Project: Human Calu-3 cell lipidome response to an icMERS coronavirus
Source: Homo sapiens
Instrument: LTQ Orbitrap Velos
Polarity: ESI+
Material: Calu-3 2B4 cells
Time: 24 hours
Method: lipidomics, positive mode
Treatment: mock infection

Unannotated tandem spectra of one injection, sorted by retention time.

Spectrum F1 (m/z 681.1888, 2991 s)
m/z	intensity (%)
663.5629	4
662.5187	3
459.1965	10
429.1084	3
385.1372	10
355.1026	3
311.1196	12
237.0814	100
207.0299	6
162.9916	11

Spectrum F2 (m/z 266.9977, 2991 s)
m/z	intensity (%)
266.9998	100
250.9679	1
246.2145	1
224.9787	21
223.9780	5
208.9616	1
176.9274	1
169.0858	1
151.1639	1
121.1013	1

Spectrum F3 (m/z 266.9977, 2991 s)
m/z	intensity (%)
249.2957	100
248.2295	72
239.2411	10
225.1100	11
211.1906	10
209.1603	9
169.0266	16
149.1458	10
123.1161	17
109.0342	8

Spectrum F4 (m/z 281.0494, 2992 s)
m/z	intensity (%)
281.0464	12
264.2335	52
263.2177	100
262.2560	5
246.2865	18
245.2215	39
224.2065	6
221.1737	14
151.1185	4
149.1333	4

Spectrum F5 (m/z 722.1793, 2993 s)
m/z	intensity (%)
687.1422	63
673.0278	100
657.1607	19
449.1414	29
435.1194	33
434.1166	31
433.1013	64
432.0850	35
431.1464	26
183.9572	82

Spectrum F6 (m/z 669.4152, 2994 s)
m/z	intensity (%)
652.4940	6
651.7101	27
625.6252	6
613.5361	7
611.4951	100
565.2236	7
506.5156	8
489.5757	33
488.3906	9
250.2571	10

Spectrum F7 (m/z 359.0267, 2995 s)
m/z	intensity (%)
355.2227	11
289.0030	80
288.0067	73
287.0063	100
270.9927	54
269.9975	45
268.9966	54
196.2418	12
175.0326	11
167.0501	11

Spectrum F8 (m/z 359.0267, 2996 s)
m/z	intensity (%)
342.3180	18
340.6973	10
299.3401	14
289.0555	36
286.9848	20
271.0497	100
270.0436	32
269.0374	47
268.0699	16
213.2393	14

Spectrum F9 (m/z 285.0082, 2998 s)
m/z	intensity (%)
268.9889	77
268.1707	15
267.2320	100
250.2904	6
249.2553	39
248.2798	5
227.2373	5
225.2275	8
223.0830	5
179.2225	5

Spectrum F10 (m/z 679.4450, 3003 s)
m/z	intensity (%)
662.4418	9
661.4386	26
606.3785	24
605.3755	85
551.3274	7
550.3164	25
549.3127	100
495.2660	13
494.2535	6
493.2508	29

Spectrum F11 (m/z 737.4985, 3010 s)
m/z	intensity (%)
719.6334	4
718.6370	3
679.5432	15
678.7249	2
639.5159	47
552.5746	2
498.5345	1
481.1588	2
185.0089	9
183.9915	100

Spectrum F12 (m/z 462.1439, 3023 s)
m/z	intensity (%)
430.0884	12
360.0284	58
359.0274	20
342.0178	100
341.0168	38
325.9860	6
150.0431	5
149.0447	25
148.0634	4
147.0654	12

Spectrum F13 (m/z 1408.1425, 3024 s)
m/z	intensity (%)
888.6509	20
887.7086	74
886.7611	51
718.6956	4
717.6776	3
705.6071	23
704.6652	100
703.7948	87
686.6730	3
685.6826	3

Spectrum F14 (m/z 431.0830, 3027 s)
m/z	intensity (%)
361.0086	14
360.0325	4
359.0078	3
343.0259	100
342.0582	27
341.0598	20

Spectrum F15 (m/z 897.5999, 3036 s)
m/z	intensity (%)
881.0471	27
879.9208	55
879.1315	21
865.3174	30
838.6892	21
811.4682	20
810.3029	32
712.7653	76
703.7153	100
637.7269	50

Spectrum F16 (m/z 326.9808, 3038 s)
m/z	intensity (%)
326.9839	100
310.9627	1

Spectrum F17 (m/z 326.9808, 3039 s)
m/z	intensity (%)
309.3215	44
299.2512	6
292.1815	5
267.9548	7
267.1217	29
266.2238	6
253.2905	5
250.9538	100
249.2853	10
244.3030	6

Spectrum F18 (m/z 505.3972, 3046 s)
m/z	intensity (%)
497.1328	20
488.4722	23
487.4915	100
486.6773	9
469.5657	10
446.3752	9
445.3665	12
417.2362	9
283.1419	9
281.1116	7

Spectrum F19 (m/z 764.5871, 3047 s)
m/z	intensity (%)
666.4594	12
623.5012	15
579.5239	15
578.5246	2
577.5154	2
237.2200	2
185.0769	2
184.0729	100
121.1007	2
95.0851	2

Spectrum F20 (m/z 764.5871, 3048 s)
m/z	intensity (%)
721.5606	1
706.6002	100
666.5474	9
623.5724	32
579.6107	61
578.6407	11
577.6002	9
183.9752	8

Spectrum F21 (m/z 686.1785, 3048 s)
m/z	intensity (%)
429.0882	16
355.0695	100
341.0176	14
299.0613	24
285.0096	16
281.0509	44
266.9988	10
225.0427	10
223.0636	48
184.0732	75

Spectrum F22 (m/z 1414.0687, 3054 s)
m/z	intensity (%)
1355.1444	2
1354.1094	4
890.7157	7
889.6860	5
722.6564	3
721.6702	14
720.7061	13
708.5874	20
707.6312	100
706.7688	86

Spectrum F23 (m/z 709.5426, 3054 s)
m/z	intensity (%)
187.0808	3
186.0774	25
185.0766	34
184.0730	100
124.9996	3

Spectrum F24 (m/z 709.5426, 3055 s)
m/z	intensity (%)
186.9492	1
185.9707	19
184.9698	35
184.0304	100

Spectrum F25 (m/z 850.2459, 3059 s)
m/z	intensity (%)
429.0878	9
359.0277	18
355.0692	100
341.0172	39
299.0606	15
285.0092	17
281.0508	29
266.9985	13
223.0632	15
149.0446	10

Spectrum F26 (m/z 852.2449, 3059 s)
m/z	intensity (%)
817.1505	100
505.1747	14
447.1687	12
445.1478	10
431.1230	11
373.1150	11
371.0756	13
357.0830	28
356.1119	18
355.0656	36

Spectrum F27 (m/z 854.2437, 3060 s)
m/z	intensity (%)
819.1793	100
818.0967	19
505.2162	11
447.1048	13
373.1049	12
359.0602	11
358.0644	15
357.0519	33
356.0680	19
355.0412	21

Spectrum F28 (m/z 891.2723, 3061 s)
m/z	intensity (%)
873.8027	23
872.7977	21
729.7065	20
728.6959	36
708.6563	24
707.6667	100
706.8671	49
630.6223	11
628.6865	26
627.5319	16

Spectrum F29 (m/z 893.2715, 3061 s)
m/z	intensity (%)
875.6772	27
874.8551	91
811.0912	87
772.7232	31
729.6993	100
728.7230	27
709.7480	27
707.6635	45
706.6504	62
583.7419	38

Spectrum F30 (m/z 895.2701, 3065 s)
m/z	intensity (%)
880.2189	32
879.3242	60
794.8066	23
770.6693	30
747.3958	25
673.0884	26
635.6669	54
613.4886	100
287.0470	36
283.0615	37
